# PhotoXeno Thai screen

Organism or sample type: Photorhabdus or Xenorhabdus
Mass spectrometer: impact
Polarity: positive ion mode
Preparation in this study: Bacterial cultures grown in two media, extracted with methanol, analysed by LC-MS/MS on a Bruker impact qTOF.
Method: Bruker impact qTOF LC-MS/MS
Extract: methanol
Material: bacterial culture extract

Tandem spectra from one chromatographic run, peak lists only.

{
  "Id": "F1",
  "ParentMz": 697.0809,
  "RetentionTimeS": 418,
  "peak_list": {"133.085": 1.000,"177.112": 0.573,"199.126": 0.420,"124.080": 0.403,"155.099": 0.395,"146.094": 0.347,"221.138": 0.301,"188.104": 0.235,"102.067": 0.231,"243.151": 0.204,"265.165": 0.191,"144.076": 0.134,"693.329": 0.131,"117.091": 0.121,"168.106": 0.120,"693.822": 0.119,"694.376": 0.115,"495.354": 0.111}
}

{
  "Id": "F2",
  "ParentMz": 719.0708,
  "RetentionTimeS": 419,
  "peak_list": {"133.085": 1.000,"177.112": 0.431,"166.090": 0.364,"221.139": 0.335,"102.067": 0.269,"188.103": 0.258,"144.076": 0.239,"441.296": 0.213,"210.118": 0.203,"155.099": 0.184,"199.126": 0.184,"232.128": 0.184,"719.076": 0.163,"117.090": 0.158,"276.156": 0.151,"254.142": 0.144,"124.080": 0.126,"243.149": 0.124}
}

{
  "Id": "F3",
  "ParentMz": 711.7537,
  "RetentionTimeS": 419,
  "peak_list": {"133.085": 1.000,"177.112": 0.800,"221.138": 0.470,"124.079": 0.443,"155.098": 0.440,"199.125": 0.378,"243.152": 0.346,"146.092": 0.336,"265.166": 0.227,"102.066": 0.209,"117.091": 0.165,"134.089": 0.124,"168.107": 0.111,"232.127": 0.111,"309.188": 0.110,"188.103": 0.100,"210.118": 0.087,"276.157": 0.086}
}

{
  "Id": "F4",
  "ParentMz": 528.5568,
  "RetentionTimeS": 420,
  "peak_list": {"133.085": 1.000,"177.112": 0.599,"102.067": 0.497,"155.098": 0.408,"124.080": 0.394,"146.093": 0.345,"221.139": 0.233,"199.126": 0.230,"168.106": 0.211,"166.089": 0.195,"188.103": 0.154,"144.077": 0.140,"243.152": 0.114,"160.043": 0.093,"190.121": 0.086,"178.116": 0.086,"254.143": 0.079,"265.166": 0.076}
}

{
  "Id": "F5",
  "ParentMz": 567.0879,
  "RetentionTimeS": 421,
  "peak_list": {"133.085": 1.000,"177.112": 0.695,"124.080": 0.501,"102.066": 0.442,"155.098": 0.392,"221.138": 0.352,"146.093": 0.321,"199.125": 0.292,"168.107": 0.194,"265.165": 0.168,"243.151": 0.165,"166.090": 0.094,"188.103": 0.090,"144.076": 0.085,"190.119": 0.077,"309.191": 0.075,"117.090": 0.068,"131.069": 0.059}
}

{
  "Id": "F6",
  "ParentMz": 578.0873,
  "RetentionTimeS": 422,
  "peak_list": {"133.085": 1.000,"177.112": 0.739,"124.080": 0.481,"102.066": 0.420,"146.093": 0.373,"155.098": 0.370,"221.139": 0.345,"199.125": 0.256,"168.107": 0.174,"265.164": 0.152,"243.152": 0.146,"166.090": 0.115,"188.103": 0.112,"144.076": 0.106,"190.120": 0.084,"210.117": 0.080,"117.090": 0.068,"232.129": 0.061}
}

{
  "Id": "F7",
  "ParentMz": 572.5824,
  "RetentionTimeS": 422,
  "peak_list": {"133.085": 1.000,"177.112": 0.658,"124.080": 0.445,"102.066": 0.380,"155.099": 0.342,"221.138": 0.303,"166.090": 0.281,"146.093": 0.278,"144.076": 0.237,"199.125": 0.214,"188.103": 0.211,"168.107": 0.148,"243.151": 0.142,"210.116": 0.132,"265.165": 0.120,"232.130": 0.116,"254.143": 0.106,"190.120": 0.093}
}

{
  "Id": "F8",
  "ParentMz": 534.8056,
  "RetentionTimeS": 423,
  "peak_list": {"133.085": 1.000,"534.810": 0.762,"124.079": 0.678,"102.067": 0.497,"177.113": 0.417,"146.093": 0.343,"155.099": 0.321,"329.182": 0.251,"203.123": 0.221,"144.076": 0.170,"166.091": 0.159,"168.106": 0.155,"199.126": 0.132,"520.815": 0.132,"117.090": 0.131,"187.107": 0.129,"521.316": 0.123,"221.139": 0.122}
}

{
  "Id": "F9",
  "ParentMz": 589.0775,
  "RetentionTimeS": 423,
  "peak_list": {"133.085": 1.000,"177.112": 0.687,"124.080": 0.482,"102.066": 0.430,"155.099": 0.387,"221.139": 0.343,"146.093": 0.329,"199.125": 0.294,"243.152": 0.173,"265.164": 0.149,"168.107": 0.147,"166.090": 0.131,"144.076": 0.129,"188.103": 0.117,"190.120": 0.089,"117.090": 0.087,"210.116": 0.084,"309.190": 0.079}
}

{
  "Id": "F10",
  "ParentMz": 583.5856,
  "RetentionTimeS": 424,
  "peak_list": {"133.085": 1.000,"177.112": 0.709,"124.080": 0.455,"221.139": 0.382,"102.067": 0.375,"155.099": 0.340,"146.093": 0.296,"199.125": 0.282,"166.090": 0.262,"144.076": 0.261,"188.103": 0.176,"243.151": 0.169,"168.107": 0.158,"265.165": 0.140,"210.117": 0.117,"232.129": 0.095,"303.101": 0.086,"254.142": 0.085}
}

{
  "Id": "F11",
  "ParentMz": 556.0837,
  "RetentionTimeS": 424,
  "peak_list": {"133.085": 1.000,"177.112": 0.685,"124.080": 0.648,"102.067": 0.448,"155.098": 0.410,"221.138": 0.341,"146.093": 0.321,"199.125": 0.283,"144.077": 0.212,"168.106": 0.184,"188.103": 0.156,"166.089": 0.150,"243.150": 0.140,"265.166": 0.134,"117.091": 0.099,"309.191": 0.095,"212.133": 0.078,"190.121": 0.070}
}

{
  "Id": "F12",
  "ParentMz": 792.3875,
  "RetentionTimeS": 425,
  "peak_list": {"133.086": 1.000,"413.181": 0.704,"512.251": 0.533,"177.113": 0.446,"166.090": 0.357,"188.104": 0.345,"144.076": 0.327,"146.094": 0.275,"221.139": 0.244,"312.136": 0.220,"155.099": 0.206,"296.124": 0.193,"431.195": 0.192,"159.092": 0.174,"530.260": 0.171,"130.065": 0.163,"414.188": 0.160,"124.080": 0.154}
}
